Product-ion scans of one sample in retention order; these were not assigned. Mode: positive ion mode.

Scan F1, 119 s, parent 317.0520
[118.0688, 13];[139.0430, 6];[156.9964, 15];[158.0707, 7];[158.9877, 7];[160.8726, 8];[184.0803, 9];[189.0591, 8];[198.0223, 100];[216.0321, 6]

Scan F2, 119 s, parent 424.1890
[126.0640, 16];[164.1110, 10];[172.0796, 10];[180.0767, 9];[226.1458, 19];[244.1555, 100];[291.0781, 10];[321.1717, 10];[406.2229, 14];[407.2329, 18]

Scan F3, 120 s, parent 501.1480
[146.0621, 12];[159.0948, 15];[208.0645, 14];[226.0665, 14];[279.0547, 11];[298.0810, 13];[298.0962, 21];[365.1110, 10];[429.1536, 100];[472.1598, 11]

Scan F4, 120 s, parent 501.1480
[244.0818, 31];[269.1058, 22];[298.0926, 61];[300.1053, 20];[305.1575, 18];[343.1025, 17];[352.1288, 30];[372.0883, 25];[429.1465, 100];[485.1850, 18]

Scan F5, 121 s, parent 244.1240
[83.0858, 23];[84.0503, 19];[96.0438, 19];[96.0828, 17];[97.0294, 100];[100.1124, 28];[114.0898, 53];[115.0406, 45];[144.0678, 64];[162.0748, 18]

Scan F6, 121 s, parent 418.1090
[76.0525, 13];[106.0671, 18];[109.0847, 17];[109.0913, 23];[145.0548, 16];[152.0703, 100];[153.0752, 20];[160.0787, 25];[263.1111, 14];[374.1410, 14]

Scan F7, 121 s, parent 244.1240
[55.0564, 16];[96.0452, 43];[97.0296, 69];[100.1095, 15];[100.1166, 40];[114.0592, 15];[114.0920, 100];[115.0371, 20];[115.0425, 18];[144.0672, 53]

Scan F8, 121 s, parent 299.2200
[72.0479, 15];[83.0870, 37];[100.1143, 100];[107.0518, 17];[121.0711, 17];[145.0767, 15];[153.0658, 15];[183.1391, 18];[200.1451, 41];[220.1418, 15]

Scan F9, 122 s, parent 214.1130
[72.0414, 22];[83.0847, 28];[85.0270, 19];[85.0331, 37];[98.1019, 31];[114.0561, 100];[115.0678, 15];[132.0613, 29];[133.0619, 15];[152.1544, 16]

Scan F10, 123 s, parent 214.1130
[55.0541, 16];[72.0456, 18];[83.0868, 43];[85.0294, 24];[96.0419, 19];[110.0624, 17];[114.0573, 100];[128.0708, 15];[132.0668, 37];[133.0698, 22]

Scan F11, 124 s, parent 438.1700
[201.1044, 23];[239.1187, 15];[244.1589, 14];[245.1101, 15];[258.1212, 26];[258.1364, 100];[276.1473, 16];[331.0885, 13];[420.1841, 23];[420.2114, 17]

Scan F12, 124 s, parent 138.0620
[77.0373, 14];[91.0529, 9];[93.0719, 9];[94.0661, 100];[95.0746, 47];[96.0796, 20];[108.0799, 19];[110.0985, 17];[122.0609, 16];[123.0709, 17]

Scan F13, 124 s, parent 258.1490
[96.0885, 12];[100.0427, 9];[114.0594, 16];[114.0650, 35];[114.0730, 31];[114.0918, 98];[117.1108, 10];[148.0984, 9];[160.0722, 100];[240.1462, 10]

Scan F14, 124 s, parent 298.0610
[83.0871, 27];[100.1129, 100];[142.1079, 33];[152.0531, 21];[152.0637, 47];[182.1362, 36];[199.1504, 16];[200.1451, 57];[208.0625, 19];[240.1289, 17]

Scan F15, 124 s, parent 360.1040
[148.1159, 9];[155.0620, 27];[170.0727, 12];[184.0529, 7];[212.0819, 7];[224.0698, 100];[225.0755, 23];[241.0745, 11];[242.0784, 22];[301.1438, 7]

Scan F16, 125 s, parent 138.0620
[77.0393, 12];[80.0527, 7];[91.0548, 9];[93.0694, 9];[94.0654, 100];[95.0726, 77];[96.0802, 12];[108.0816, 24];[109.0890, 10];[110.0966, 15]

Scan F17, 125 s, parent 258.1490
[97.0759, 9];[100.0752, 11];[114.0665, 47];[114.0933, 100];[115.0526, 10];[158.0686, 14];[160.0724, 92];[160.0836, 25];[178.1264, 10];[213.1599, 10]

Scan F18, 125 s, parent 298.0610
[83.0887, 21];[100.1144, 100];[100.1223, 18];[108.0892, 15];[113.0302, 15];[182.1372, 30];[188.1194, 16];[200.1390, 21];[200.1491, 42];[226.0674, 19]

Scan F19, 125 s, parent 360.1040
[155.0586, 11];[158.0948, 7];[170.0690, 7];[177.1037, 6];[196.0754, 10];[212.0885, 5];[224.0702, 100];[225.0740, 11];[241.0751, 7];[242.0768, 17]

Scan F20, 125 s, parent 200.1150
[98.0965, 43];[98.1066, 6];[112.0560, 6];[114.0723, 8];[140.0905, 25];[142.1051, 100];[182.1363, 39]

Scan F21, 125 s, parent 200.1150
[98.0974, 53];[99.1030, 6];[100.0568, 9];[114.0701, 6];[114.0783, 8];[126.0739, 7];[140.0886, 42];[142.1037, 100];[182.1358, 45];[182.1459, 11]

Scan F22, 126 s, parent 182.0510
[91.0474, 22];[91.0541, 100];[91.0611, 42];[95.0463, 27];[95.0512, 35];[97.9728, 52];[119.0439, 22];[119.0535, 79];[119.0653, 28];[123.0481, 24]

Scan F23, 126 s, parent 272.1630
[83.0887, 25];[83.0938, 35];[94.0657, 18];[101.0265, 20];[107.0532, 23];[112.1131, 100];[126.0910, 20];[129.1133, 20];[141.0176, 24];[183.1129, 19]

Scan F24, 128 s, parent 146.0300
[91.0586, 100];[102.0331, 14];[107.0470, 14];[117.0593, 18];[128.0436, 14];[128.0514, 26];[128.0595, 11];[131.0517, 12];[131.0661, 26];[131.0782, 26]

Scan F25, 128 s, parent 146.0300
[78.0450, 27];[91.0554, 100];[116.0544, 12];[117.0563, 21];[119.0935, 16];[127.0553, 11];[131.0465, 9];[131.0529, 12];[131.0843, 16];[132.0624, 8]

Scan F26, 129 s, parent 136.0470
[65.0380, 9];[79.0564, 15];[80.0606, 6];[91.0532, 100];[92.0287, 7];[92.0564, 6];[92.0638, 8];[93.0302, 10];[107.0378, 6];[120.0823, 15]

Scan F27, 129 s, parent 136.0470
[65.0410, 21];[77.0429, 10];[78.0459, 10];[79.0596, 9];[91.0562, 100];[94.0657, 16];[107.0473, 26];[107.0755, 10];[117.0531, 9];[119.0339, 12]

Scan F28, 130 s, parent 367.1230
[146.0626, 18];[153.0598, 6];[188.0721, 100];[189.0714, 10];[204.0031, 8];[230.0822, 21];[241.0954, 7];[258.1133, 8];[285.1276, 6];[350.1285, 11]

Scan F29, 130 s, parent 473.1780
[91.0552, 5];[118.0670, 20];[129.0678, 9];[146.0599, 100];[147.0670, 13];[147.0774, 7]

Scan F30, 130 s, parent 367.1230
[76.0530, 6];[144.0782, 6];[146.0579, 13];[146.0658, 11];[147.0621, 9];[160.0440, 8];[188.0717, 100];[202.0894, 7];[230.0827, 32];[230.0938, 5]

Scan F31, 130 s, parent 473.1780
[118.0647, 13];[120.0805, 7];[129.0644, 6];[130.0509, 10];[146.0608, 100];[147.0708, 7];[147.0789, 13]

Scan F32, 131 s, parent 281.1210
[107.0493, 12];[133.0647, 13];[134.0604, 99];[135.0634, 7];[147.0448, 6];[148.0763, 10];[176.0710, 18];[235.1446, 100];[236.1475, 13]

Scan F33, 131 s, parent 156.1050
[83.0868, 14];[89.0414, 12];[103.0533, 28];[111.0438, 100];[111.0540, 23];[116.0547, 33];[130.0617, 70];[130.0689, 55];[140.0515, 16];[140.0571, 12]

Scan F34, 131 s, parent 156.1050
[55.0559, 5];[83.0844, 5];[103.0570, 27];[111.0456, 100];[127.0458, 4];[129.0574, 12];[130.0589, 25];[130.0666, 44]

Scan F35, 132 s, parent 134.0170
[77.0432, 21];[90.0409, 5];[105.0376, 7];[106.0660, 7];[106.0700, 11];[107.0506, 100];[116.0477, 8];[116.0529, 7];[117.0524, 9];[119.0790, 7]

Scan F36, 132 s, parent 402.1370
[84.0510, 20];[120.0808, 100];[151.9850, 48];[155.0813, 16];[171.1150, 13];[197.0331, 23];[204.1300, 14];[251.1095, 13];[265.0757, 15];[282.1216, 22]

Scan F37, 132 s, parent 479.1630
[126.0541, 13];[138.0546, 100];[139.0574, 7];[144.0612, 5];[144.0716, 9];[168.0674, 31];[186.0774, 23];[204.0854, 19]

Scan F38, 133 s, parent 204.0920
[79.0382, 11];[117.0589, 11];[121.0447, 20];[126.0930, 18];[128.0720, 13];[147.0532, 15];[147.0595, 12];[154.0862, 53];[169.1109, 100];[176.1103, 11]

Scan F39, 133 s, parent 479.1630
[126.0545, 13];[126.0608, 5];[138.0548, 100];[139.0588, 6];[144.0719, 9];[168.0660, 39];[186.0742, 27];[204.0865, 30]

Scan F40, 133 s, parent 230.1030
[95.0752, 16];[96.0806, 15];[110.0983, 100];[123.0747, 27];[123.0827, 87];[135.0868, 45];[152.1111, 15];[186.0394, 63];[187.0409, 14];[212.1312, 24]

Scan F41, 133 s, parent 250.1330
[55.0578, 14];[91.0602, 13];[98.0989, 29];[101.0602, 100];[101.0671, 47];[119.0535, 14];[159.1017, 13];[161.1077, 15];[168.0850, 12];[174.1497, 22]

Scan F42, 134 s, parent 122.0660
[77.0342, 28];[77.0378, 30];[77.0436, 61];[79.0544, 91];[79.0606, 27];[106.0636, 59];[106.0706, 100];[107.0742, 88];[120.0800, 38];[122.0626, 26]

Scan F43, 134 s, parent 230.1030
[97.0605, 13];[110.0966, 32];[110.1014, 17];[112.0816, 13];[114.0915, 12];[123.0811, 100];[153.0919, 12];[154.0793, 13];[186.0372, 35];[186.0474, 18]

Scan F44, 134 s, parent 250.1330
[98.1003, 14];[101.0586, 100];[101.0655, 63];[121.0940, 30];[132.0791, 19];[147.0423, 22];[147.0489, 23];[150.0234, 26];[168.0275, 18];[168.0352, 18]

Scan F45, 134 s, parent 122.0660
[77.0406, 100];[79.0505, 12];[93.0596, 10];[105.0627, 6];[106.0610, 10];[106.0675, 25];[107.0719, 44];[107.0773, 10];[120.0845, 6];[120.0929, 9]

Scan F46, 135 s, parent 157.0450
[77.0399, 5];[103.0555, 7];[111.0459, 13];[128.0496, 7];[129.0560, 8];[130.0657, 100];[131.0679, 6]

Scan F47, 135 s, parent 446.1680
[103.0549, 10];[118.0662, 8];[120.0812, 100];[146.0607, 19]

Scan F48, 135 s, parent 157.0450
[103.0543, 16];[128.0495, 6];[130.0651, 100];[131.0678, 8];[155.0563, 4]

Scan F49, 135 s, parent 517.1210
[101.0745, 57];[101.0788, 45];[173.0892, 66];[200.1410, 40];[216.0952, 49];[314.0645, 55];[342.0701, 45];[403.1359, 44];[445.1223, 100];[500.2456, 56]

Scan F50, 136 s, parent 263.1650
[72.0473, 21];[98.0950, 54];[130.0865, 75];[130.0965, 15];[156.1376, 88];[174.1505, 74];[176.1154, 15];[182.0525, 17];[222.1265, 100];[232.0830, 16]

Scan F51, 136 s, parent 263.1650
[98.0931, 11];[98.1005, 28];[114.0901, 11];[130.0858, 34];[130.0970, 8];[156.1402, 47];[174.0280, 12];[174.1498, 34];[222.1303, 100];[245.0809, 9]

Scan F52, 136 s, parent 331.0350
[79.0562, 19];[126.0473, 12];[129.1020, 12];[138.0596, 15];[144.9606, 10];[186.0905, 11];[199.1462, 10];[215.0569, 100];[216.0595, 10];[241.9655, 16]

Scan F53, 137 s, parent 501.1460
[208.0558, 4];[226.0692, 16];[244.0801, 9];[298.0913, 64];[299.0957, 5];[351.1152, 6];[411.1390, 12];[429.1490, 100];[430.1545, 10]

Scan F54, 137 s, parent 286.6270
[72.0816, 33];[84.0831, 58];[91.0589, 27];[118.0647, 91];[118.0725, 39];[120.0811, 21];[123.0466, 20];[135.0663, 36];[146.0613, 100];[147.0685, 26]

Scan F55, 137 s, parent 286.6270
[72.0801, 33];[84.0821, 19];[118.0643, 41];[118.0730, 15];[120.0796, 17];[123.0442, 19];[129.1112, 20];[130.0922, 14];[146.0594, 100];[165.0569, 16]

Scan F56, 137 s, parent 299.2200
[83.0878, 22];[91.0569, 6];[100.1130, 100];[110.0646, 5];[142.0997, 11];[182.1354, 18];[182.1442, 10];[200.1454, 42];[242.0348, 9];[253.1366, 6]

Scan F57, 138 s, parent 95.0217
[50.0212, 10];[66.0471, 12];[67.0546, 5];[77.0381, 100];[78.0389, 9]

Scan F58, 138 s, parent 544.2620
[118.0647, 6];[120.0801, 6];[136.0758, 7];[164.0681, 9];[164.0764, 7];[165.0546, 18];[182.0821, 100];[182.1339, 8];[183.0844, 5];[200.1457, 86]

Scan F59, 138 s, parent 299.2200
[83.0866, 23];[100.1129, 100];[101.1148, 12];[119.0777, 17];[142.1057, 7];[182.1353, 29];[200.1481, 43];[225.1130, 8];[254.1124, 8];[254.1307, 6]

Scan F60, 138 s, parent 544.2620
[118.0656, 8];[120.0810, 9];[136.0780, 11];[164.0711, 11];[165.0558, 23];[182.0813, 100];[182.1379, 6];[183.0852, 7];[200.1458, 78];[201.1521, 6]

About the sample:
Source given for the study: cover crops
Preparation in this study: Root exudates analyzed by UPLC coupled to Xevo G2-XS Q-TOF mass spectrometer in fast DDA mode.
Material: root exudate
Data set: CoverCrop RootExudates LCMS/MS DDA
Keywords: cover crops
